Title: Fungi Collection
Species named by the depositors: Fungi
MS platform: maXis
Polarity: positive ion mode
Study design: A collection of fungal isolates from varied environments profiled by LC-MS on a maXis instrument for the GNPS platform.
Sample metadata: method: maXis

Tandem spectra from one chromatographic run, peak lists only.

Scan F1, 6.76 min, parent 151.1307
|质荷比|相对强度|
|---|---|
|151.131|291|
|136.106|204|
|135.104|999|
|134.097|361|
|120.082|174|
|108.016|50|
|107.078|89|
|99.012|54|

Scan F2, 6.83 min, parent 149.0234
|质荷比|相对强度|
|---|---|
|149.020|25|
|138.015|32|
|136.103|57|
|135.105|999|
|134.097|284|
|121.086|29|
|121.034|28|
|120.083|96|
|107.065|35|
|106.068|21|

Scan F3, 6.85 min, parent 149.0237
|质荷比|相对强度|
|---|---|
|149.022|356|
|138.019|84|
|136.105|120|
|135.103|999|
|134.098|267|
|133.958|68|
|123.952|75|
|121.027|162|
|120.083|104|
|106.061|47|
|105.960|45|

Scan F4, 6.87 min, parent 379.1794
|质荷比|相对强度|
|---|---|
|363.898|77|
|337.190|92|
|319.177|182|
|303.151|47|
|302.142|147|
|301.138|999|
|223.141|56|
|160.995|60|
|158.947|49|

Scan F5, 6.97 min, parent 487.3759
|质荷比|相对强度|
|---|---|
|487.381|999|
|470.367|203|
|469.366|631|
|451.351|235|
|385.253|132|
|355.246|168|
|354.239|128|
|301.208|124|
|298.219|150|
|297.216|249|
|285.188|231|
|273.178|120|
|261.191|201|
|215.144|127|
|199.110|128|
|171.076|147|
|147.080|241|
|121.099|183|

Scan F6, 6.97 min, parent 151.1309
|质荷比|相对强度|
|---|---|
|151.131|369|
|148.108|54|
|136.105|152|
|135.105|999|
|134.940|39|
|134.098|539|
|120.078|79|
|120.003|56|
|108.082|37|
|105.065|43|
|94.061|63|

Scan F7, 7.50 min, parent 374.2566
|质荷比|相对强度|
|---|---|
|374.256|999|
|263.230|176|
|243.146|117|
|149.005|95|
|130.995|179|
|112.030|239|

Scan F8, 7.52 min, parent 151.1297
|质荷比|相对强度|
|---|---|
|151.130|238|
|137.112|29|
|136.105|168|
|135.103|999|
|134.096|469|
|122.098|34|
|120.078|118|
|119.079|27|
|108.087|37|
|107.070|33|
|106.061|36|
|91.045|30|

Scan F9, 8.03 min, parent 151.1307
|质荷比|相对强度|
|---|---|
|151.132|376|
|149.097|29|
|148.118|24|
|136.106|217|
|135.103|999|
|135.058|24|
|134.097|521|
|132.079|40|
|122.098|64|
|122.061|23|
|121.085|50|
|120.082|108|
|120.044|33|
|119.067|30|
|108.072|27|
|107.075|24|
|106.067|37|
|92.059|41|

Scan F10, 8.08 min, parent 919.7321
|质荷比|相对强度|
|---|---|
|919.723|999|
|917.732|678|
|915.717|436|
|915.655|289|
|789.982|575|
|640.476|361|
|638.485|634|
|637.479|504|
|637.428|266|
|624.503|377|
|623.507|337|
|559.432|285|
|301.196|325|

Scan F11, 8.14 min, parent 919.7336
|质荷比|相对强度|
|---|---|
|919.721|902|
|917.716|999|
|789.998|391|
|789.961|335|
|637.430|325|
|565.977|239|
|321.226|266|
|319.228|225|
|317.207|301|

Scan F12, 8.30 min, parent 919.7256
|质荷比|相对强度|
|---|---|
|917.658|999|
|789.954|719|
|677.978|670|
|677.940|658|
|637.482|463|
|615.469|384|

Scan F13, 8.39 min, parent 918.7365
|质荷比|相对强度|
|---|---|
|789.933|999|
|639.497|680|
|635.419|893|
|620.560|691|

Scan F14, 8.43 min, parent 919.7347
|质荷比|相对强度|
|---|---|
|917.691|692|
|789.991|782|
|789.936|590|
|677.982|999|
|603.500|493|

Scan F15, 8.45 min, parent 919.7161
|质荷比|相对强度|
|---|---|
|917.708|999|
|915.728|199|
|790.018|266|
|789.923|258|
|641.506|295|
|640.527|279|
|639.483|420|
|638.442|271|
|637.482|252|
|637.426|383|
|635.438|210|
|619.531|173|
|619.485|228|
|565.982|215|
|320.219|436|
|319.220|635|
|317.210|295|
|109.097|327|

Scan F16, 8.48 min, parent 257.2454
|质荷比|相对强度|
|---|---|
|257.245|999|
|239.213|100|
|239.149|59|
|219.198|82|
|209.183|66|
|201.182|62|
|195.176|70|
|187.160|178|
|177.172|62|
|173.157|83|
|153.131|65|
|145.109|62|
|135.116|68|
|121.092|62|
|117.088|82|
|109.098|59|
|107.090|67|
|103.074|118|

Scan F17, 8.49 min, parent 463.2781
|质荷比|相对强度|
|---|---|
|463.275|999|
|461.346|60|
|355.223|66|

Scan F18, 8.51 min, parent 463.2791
|质荷比|相对强度|
|---|---|
|463.280|999|
|357.227|48|
|356.209|53|
|355.223|204|
|116.065|70|

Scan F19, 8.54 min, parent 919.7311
|质荷比|相对强度|
|---|---|
|917.694|999|
|916.737|297|
|916.653|330|
|897.736|293|
|790.010|535|
|789.913|330|
|637.428|432|
|565.958|423|
|319.225|349|

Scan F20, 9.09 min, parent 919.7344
|质荷比|相对强度|
|---|---|
|919.732|999|
|917.712|591|
|790.018|312|
|678.023|380|
|639.466|533|
|565.943|509|
|263.246|365|

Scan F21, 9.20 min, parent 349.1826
|质荷比|相对强度|
|---|---|
|349.182|999|
|348.176|45|

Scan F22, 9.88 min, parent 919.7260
|质荷比|相对强度|
|---|---|
|917.719|999|
|917.690|711|
|917.622|727|
|789.985|504|
|639.483|631|
|321.242|719|
|319.211|535|

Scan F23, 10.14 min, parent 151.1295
|质荷比|相对强度|
|---|---|
|151.130|410|
|136.107|212|
|135.103|999|
|134.940|48|
|134.095|466|
|132.000|45|
|128.021|120|
|121.077|64|
|120.081|220|
|117.061|46|
|111.015|48|
|110.009|89|
|94.071|55|

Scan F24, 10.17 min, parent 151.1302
|质荷比|相对强度|
|---|---|
|151.131|333|
|146.034|70|
|136.110|290|
|135.104|999|
|134.095|461|
|132.005|105|
|130.978|76|
|128.016|50|
|120.083|305|
|110.004|71|
|49.972|76|

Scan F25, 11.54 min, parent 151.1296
|质荷比|相对强度|
|---|---|
|151.129|210|
|148.119|85|
|136.106|321|
|135.103|999|
|134.096|515|
|121.088|116|
|120.080|343|
|99.015|183|

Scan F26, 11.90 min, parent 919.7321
|质荷比|相对强度|
|---|---|
|917.661|999|
|789.979|953|
|677.997|813|
|639.448|790|
|636.461|534|
|545.923|511|
|319.228|496|
|317.207|620|

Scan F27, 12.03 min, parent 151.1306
|质荷比|相对强度|
|---|---|
|151.132|202|
|137.103|21|
|136.107|142|
|135.104|999|
|134.098|307|
|122.093|20|
|121.085|21|
|120.081|84|
|107.070|21|

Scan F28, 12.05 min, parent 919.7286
|质荷比|相对强度|
|---|---|
|919.739|738|
|917.716|999|
|917.655|584|
|915.726|395|
|789.956|330|
|639.477|281|
|637.485|222|
|637.424|385|
|601.458|313|
|319.226|209|
|245.223|209|

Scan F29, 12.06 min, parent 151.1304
|质荷比|相对强度|
|---|---|
|151.130|154|
|136.105|93|
|135.104|999|
|134.097|373|
|122.096|26|
|120.081|106|
|106.068|23|

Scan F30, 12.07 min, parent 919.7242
|质荷比|相对强度|
|---|---|
|917.708|999|
|789.925|373|
|677.929|336|
|637.507|326|
|637.461|481|
|635.454|461|
|603.534|574|
|317.204|626|
